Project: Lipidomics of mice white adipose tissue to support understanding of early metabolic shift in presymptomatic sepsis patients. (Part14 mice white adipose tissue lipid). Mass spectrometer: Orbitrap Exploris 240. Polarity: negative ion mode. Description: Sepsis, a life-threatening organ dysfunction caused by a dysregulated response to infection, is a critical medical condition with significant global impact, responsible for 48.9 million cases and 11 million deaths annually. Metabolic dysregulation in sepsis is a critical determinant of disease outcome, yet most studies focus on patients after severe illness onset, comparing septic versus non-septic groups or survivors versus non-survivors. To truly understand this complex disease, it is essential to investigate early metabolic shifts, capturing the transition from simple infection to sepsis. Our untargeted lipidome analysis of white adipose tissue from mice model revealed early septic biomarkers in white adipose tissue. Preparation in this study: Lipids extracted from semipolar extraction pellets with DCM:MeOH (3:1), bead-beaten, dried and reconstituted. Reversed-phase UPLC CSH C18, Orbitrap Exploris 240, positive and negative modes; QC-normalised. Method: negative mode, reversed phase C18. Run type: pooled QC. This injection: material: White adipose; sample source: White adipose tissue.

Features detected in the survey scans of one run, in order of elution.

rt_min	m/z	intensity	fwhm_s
1.09	476.993	5.2e5	6
1.09	552.273	3.1e5	3
1.10	845.164	3.0e6	5
1.10	632.952	2.3e6	4
1.10	864.090	1.3e6	5
1.10	826.117	1.2e6	5
1.10	500.278	9.6e5	4
1.10	635.952	8.0e5	4
1.10	636.951	5.6e5	3
1.10	477.068	5.5e5	5
1.10	1218.215	4.2e5	3
1.10	874.106	4.1e5	3
1.10	387.097	3.6e5	4
1.11	419.050	2.3e6	3
1.11	814.061	1.9e6	4
1.11	530.024	1.6e6	6
1.11	622.924	7.1e5	4
1.11	221.155	6.4e5	3
1.11	547.072	6.3e5	5
1.11	339.200	5.4e5	8
1.11	475.071	4.4e5	6
1.11	491.013	3.8e5	3
1.12	860.066	1.3e6	3
1.12	582.002	1.1e6	6
1.12	546.072	4.6e5	6
1.12	850.037	4.6e5	3
1.13	511.962	2.9e6	6
1.13	519.995	1.0e6	6
1.13	571.973	4.7e5	6
1.13	571.054	3.2e5	5
1.14	549.010	8.5e5	7
1.14	904.110	6.8e5	6
1.14	600.007	6.6e5	5
1.14	515.957	6.5e5	5
1.14	476.278	4.3e5	4
1.14	544.997	3.6e5	5
1.15	562.012	3.0e6	6
1.15	533.058	2.1e6	7
1.15	551.983	1.5e6	6
1.15	528.273	5.0e5	3
1.16	458.001	3.4e5	13
1.17	609.038	2.5e6	3
1.17	934.085	4.4e5	4
1.17	935.085	4.2e5	4
1.17	627.963	3.9e5	3
1.17	581.043	3.3e5	3
1.19	551.051	7.2e5	3
1.19	599.060	3.1e5	3
1.20	591.986	1.3e6	5
1.23	297.047	1.4e6	4
1.23	298.047	3.3e5	4
1.24	636.031	2.6e6	4
1.24	607.077	1.5e6	5
1.24	626.002	1.2e6	5
1.24	621.979	4.2e5	5
1.24	593.024	3.6e5	4
1.24	326.830	3.4e5	18
1.26	221.025	5.1e5	16
1.27	489.050	3.1e6	4
1.27	518.004	2.0e6	4
1.27	507.975	1.9e6	4
1.27	497.946	4.1e5	4
1.27	283.031	3.9e5	4
1.28	563.033	1.6e6	5
1.30	547.093	3.1e5	4
1.30	339.857	3.1e5	20
1.31	230.766	8.1e5	16
1.31	210.950	6.8e5	16
1.31	256.955	5.6e5	17
1.31	473.283	3.5e5	4
1.32	249.978	3.1e5	16
1.35	566.346	1.7e6	4
1.35	587.960	1.7e6	4
1.35	551.069	7.8e5	4
1.35	591.955	4.5e5	4
1.35	629.999	3.5e5	5
1.35	579.003	3.5e5	3
1.35	621.979	3.4e5	5
1.35	235.926	3.2e5	18
1.36	904.111	3.0e6	3
1.36	375.041	3.0e6	4
1.36	597.988	1.5e6	3
1.36	499.072	1.3e6	4
1.36	526.091	9.2e5	3
1.36	818.179	7.4e5	3
1.36	510.101	7.3e5	3
1.36	608.017	5.7e5	3
1.36	530.024	5.5e5	5
1.36	560.016	5.0e5	3
1.36	417.135	5.0e5	4
1.36	507.062	4.6e5	4
1.36	582.064	4.2e5	3
1.36	979.122	4.0e5	3
1.36	549.988	4.0e5	3
1.36	653.082	3.8e5	4
1.37	299.026	5.3e5	7
1.37	632.952	4.4e5	4
1.38	828.113	1.1e6	4
1.38	511.962	1.1e6	6
1.39	571.929	1.3e6	2
1.39	573.926	1.2e6	3
1.39	889.079	1.2e6	2
1.39	888.078	1.2e6	2
1.39	692.919	5.1e5	3
1.40	962.098	2.9e6	2
1.40	902.131	2.4e6	2
1.41	298.047	1.8e6	6
1.41	600.007	1.4e6	14
1.41	299.043	1.1e6	6
1.41	226.007	9.7e5	3
1.41	227.004	7.6e5	3
1.41	620.091	5.6e5	8
1.41	595.015	3.7e5	8
1.41	431.032	3.5e5	2
1.42	573.390	3.4e6	3
1.42	1013.127	2.4e6	6
1.42	604.043	1.2e6	8
1.42	1438.274	8.3e5	5
1.42	478.294	8.2e5	4
1.42	452.278	6.9e5	5
1.42	533.118	4.9e5	6
1.42	553.010	4.6e5	6
1.42	552.013	4.4e5	5
1.42	1020.158	4.3e5	7
1.43	507.121	3.0e6	4
1.43	419.050	2.5e6	3
1.43	445.084	2.1e6	4
1.43	491.090	1.5e6	3
1.43	203.087	1.3e6	6
1.43	433.103	1.2e6	12
1.43	696.942	1.1e6	6
1.43	446.085	1.0e6	3
1.43	377.038	9.9e5	4
1.43	497.093	7.7e5	5
1.43	621.092	7.3e5	8
1.43	551.012	7.3e5	6
1.43	627.067	7.2e5	7
1.43	699.940	7.0e5	6
1.43	203.074	6.8e5	5
1.43	338.984	6.6e5	5
1.43	551.087	6.5e5	7
1.43	675.024	5.8e5	6
1.43	610.015	5.6e5	6
1.43	628.068	5.3e5	7
1.43	523.061	3.7e5	7
1.43	967.204	3.1e5	5
1.44	709.971	1.5e6	6
1.44	599.985	1.1e6	5
1.44	499.071	9.9e5	4
1.44	984.111	9.1e5	2
1.44	487.112	8.7e5	5
1.44	645.992	6.5e5	8
1.44	526.090	6.5e5	5
1.44	301.006	5.1e5	4
1.44	447.083	5.1e5	4
1.44	704.975	4.8e5	6
1.44	607.008	4.3e5	6
1.44	705.975	4.3e5	5
1.44	201.071	3.8e5	5
1.44	357.014	3.8e5	8
1.44	559.044	3.4e5	3
1.44	450.843	3.4e5	6
1.44	328.956	3.3e5	3
1.44	285.066	3.2e5	2
1.45	1014.125	3.1e6	6
1.45	982.131	2.1e6	6
1.45	407.157	4.1e5	5
1.47	493.069	1.6e6	3
1.47	974.154	1.3e6	6
1.47	698.940	7.0e5	6
1.47	549.091	5.3e5	8
1.48	1012.126	2.6e6	7
1.48	594.014	8.0e5	12
1.48	601.008	5.4e5	10
1.48	646.993	3.4e5	4
1.48	612.999	3.1e5	10
1.49	585.981	2.9e6	8
1.49	656.021	1.0e6	8
1.49	605.043	5.8e5	8
1.49	674.026	4.8e5	12
1.49	622.091	3.5e5	8
1.50	589.977	7.2e5	8
1.50	387.097	7.2e5	6
1.50	623.028	6.7e5	12
1.50	485.337	6.6e5	4
1.50	645.073	4.9e5	9
1.51	678.977	1.2e6	4
1.51	503.066	7.3e5	6
1.52	1038.112	4.2e5	4
1.52	466.816	3.5e5	76
1.52	521.991	3.3e5	12
1.53	591.986	1.7e6	5
1.53	581.957	1.2e6	5
1.53	666.005	9.7e5	3
1.53	299.026	5.5e5	5
1.53	1036.117	3.1e5	4
1.54	563.033	2.3e6	5
1.54	637.053	1.8e6	4
1.54	655.976	7.7e5	4
1.54	549.069	7.4e5	5
1.54	532.019	3.6e5	18
1.55	609.058	1.5e6	3
1.55	627.982	9.8e5	3
1.56	638.010	1.3e6	3
1.57	449.043	2.6e6	4
1.57	521.082	1.7e6	5
1.57	493.069	1.7e6	4
1.57	371.066	1.4e6	3
1.57	1054.126	1.0e6	4
1.57	653.086	7.9e5	5
1.57	1008.103	4.1e5	3
1.58	609.035	1.8e6	5
1.58	585.099	6.0e5	4
1.58	602.089	3.2e5	5
1.58	1132.105	3.1e5	3
1.59	684.015	2.7e6	4
1.59	673.987	1.9e6	4
1.59	663.958	5.2e5	5
1.63	436.283	5.8e5	5
1.63	637.028	4.9e5	3
1.67	710.050	1.6e6	4
1.67	681.096	1.3e6	4
1.67	700.021	1.1e6	4
1.68	666.005	1.7e6	7
1.68	655.976	1.2e6	7
1.68	498.192	3.2e5	4
1.69	701.982	1.8e6	4
1.69	521.082	1.4e6	4
1.69	712.010	1.3e6	4
1.69	691.953	9.2e5	4
1.69	726.062	3.9e5	4
1.69	716.034	3.4e5	4
1.73	637.054	2.0e6	7
1.73	547.092	1.5e6	4
1.73	431.123	1.1e6	4
1.73	566.017	6.9e5	4
1.73	576.046	5.5e5	4
1.73	477.129	3.2e5	5
1.74	533.040	1.6e6	3
1.74	561.994	7.2e5	3
1.74	551.965	5.5e5	4
1.75	727.100	3.3e5	4
1.79	585.981	8.6e5	9
1.79	587.978	8.0e5	7
1.79	604.043	3.6e5	9
1.80	210.950	7.3e5	28
1.80	336.859	6.8e5	30
1.80	256.955	6.5e5	28
1.80	506.050	3.6e5	5
1.81	491.998	3.2e6	5
1.81	445.078	1.0e6	5
1.81	516.079	9.6e5	5
1.81	552.009	5.3e5	5
1.82	481.969	7.9e5	5
1.82	541.981	3.5e5	5
1.83	655.060	1.3e6	5
1.83	684.013	6.7e5	5
1.83	673.985	6.5e5	5
1.83	563.069	6.0e5	6
1.83	581.994	3.8e5	4
1.83	592.022	3.8e5	7
1.83	307.856	3.3e5	31
1.85	626.002	3.2e6	5
1.85	653.080	7.1e5	4
1.85	672.007	5.1e5	3
1.85	702.019	3.9e5	7
1.85	661.978	3.5e5	4
1.85	249.978	3.1e5	30
1.86	710.049	1.2e6	6
1.86	682.037	5.7e5	4
1.87	357.013	2.7e6	3
1.87	371.066	1.1e6	9
1.87	651.107	1.1e6	4
1.87	600.108	4.0e5	5
1.87	519.103	3.8e5	5
1.87	573.091	3.3e5	5
1.87	686.014	3.1e5	6
1.88	449.043	1.0e6	5
1.88	300.026	9.2e5	3
1.88	567.088	7.3e5	6
1.88	521.082	6.4e5	5
1.88	301.023	5.6e5	3
1.88	493.069	4.7e5	3
1.89	666.005	3.5e6	5
1.89	523.061	6.4e5	3
1.89	898.223	4.7e5	4
1.89	727.101	3.9e5	6
1.90	655.976	2.2e6	8
1.91	712.030	4.6e5	4
1.92	683.073	3.3e5	3
1.93	568.362	2.1e6	5
1.93	221.025	4.8e5	28
1.97	637.055	2.9e6	10
1.97	585.981	5.2e5	5
1.97	645.948	5.0e5	3
1.99	661.000	1.5e6	11
1.99	662.997	1.4e6	11
1.99	683.055	1.2e6	11
1.99	301.023	6.5e5	5
1.99	730.039	6.4e5	11
1.99	697.047	4.1e5	11
2.00	300.026	1.2e6	4
2.00	521.082	8.4e5	4
2.00	773.959	7.6e5	5
2.00	508.122	6.4e5	3
2.01	1161.164	3.1e6	7
2.01	1160.164	2.7e6	8
2.01	770.961	1.1e6	7
2.01	663.995	1.1e6	11
2.01	317.072	5.5e5	5
2.01	681.024	5.0e5	7
2.01	227.022	4.4e5	5
2.01	779.994	3.8e5	6
2.01	449.062	3.5e5	6
2.01	678.026	3.5e5	6
2.01	1221.175	3.4e5	6
2.01	227.496	3.1e5	6
2.02	780.989	2.7e6	6
2.02	298.046	2.5e6	5
2.02	571.111	2.0e6	7
2.02	203.087	1.8e6	5
2.02	299.043	1.7e6	5
2.02	607.137	1.6e6	6
2.02	655.101	1.5e6	11
2.02	783.988	1.4e6	7
2.02	608.137	1.2e6	5
2.02	359.083	1.2e6	5
2.02	447.064	1.2e6	7
2.02	625.031	1.1e6	6
2.02	285.065	1.1e6	5
2.02	203.074	8.8e5	5
2.02	431.032	7.8e5	4
2.02	695.110	5.3e5	10
2.02	243.054	4.8e5	5
2.02	360.083	4.7e5	3
2.02	606.140	4.6e5	5
2.02	749.043	4.3e5	8
2.02	623.109	4.2e5	10
2.02	315.057	4.1e5	5
2.02	1168.193	4.1e5	4
2.02	357.014	3.9e5	6
2.03	561.131	2.0e6	6
2.03	480.309	1.9e6	4
2.03	784.987	1.2e6	6
2.03	625.105	6.9e5	9
2.03	720.010	5.5e5	11
2.03	560.134	4.9e5	6
2.03	778.995	4.6e5	6
2.03	257.768	4.1e5	14
2.03	201.071	3.7e5	6
2.03	775.957	3.4e5	5
2.03	633.064	3.4e5	5
2.03	1127.261	3.4e5	4
2.04	1122.192	8.6e5	7
2.04	413.003	7.7e5	5
2.04	675.025	7.0e5	10
2.04	701.086	6.6e5	10
2.04	732.038	3.9e5	10
2.05	327.233	9.4e5	4
2.05	679.025	3.4e5	8
2.06	448.064	4.3e5	7
2.06	731.039	3.8e5	11
2.07	727.104	9.2e5	3
2.07	596.101	6.7e5	3
2.07	451.022	6.5e5	4
2.07	433.012	6.4e5	3
2.07	889.369	5.5e5	3
2.07	597.100	4.9e5	3
2.07	833.306	4.4e5	3
2.07	748.044	4.3e5	11
2.07	862.259	3.8e5	3
2.09	712.028	1.4e6	5
2.09	701.999	9.9e5	5
2.09	678.061	6.6e5	12
2.10	684.078	6.6e5	5
2.10	1202.165	5.5e5	5
2.10	685.076	5.1e5	5
2.11	683.076	6.3e5	5
2.11	668.033	5.7e5	11
2.11	1110.134	3.7e5	5
2.12	659.999	3.0e6	11
2.12	661.997	2.7e6	11
2.13	577.084	1.9e6	4
2.13	596.010	9.3e5	3
2.13	1050.169	6.3e5	3
2.13	710.050	4.1e5	5
2.13	719.091	3.4e5	11
2.14	606.038	8.8e5	4
2.14	210.949	4.1e5	6
2.14	256.955	3.6e5	5
2.15	889.369	3.7e5	2
2.15	785.094	3.1e5	2
2.15	497.093	3.0e5	4
2.16	206.973	3.2e6	12
2.16	454.134	8.1e5	7
2.16	873.398	4.0e5	5
2.17	505.051	5.7e5	6
2.17	641.107	3.7e5	3
2.17	643.084	3.4e5	4
2.18	297.153	8.7e5	4
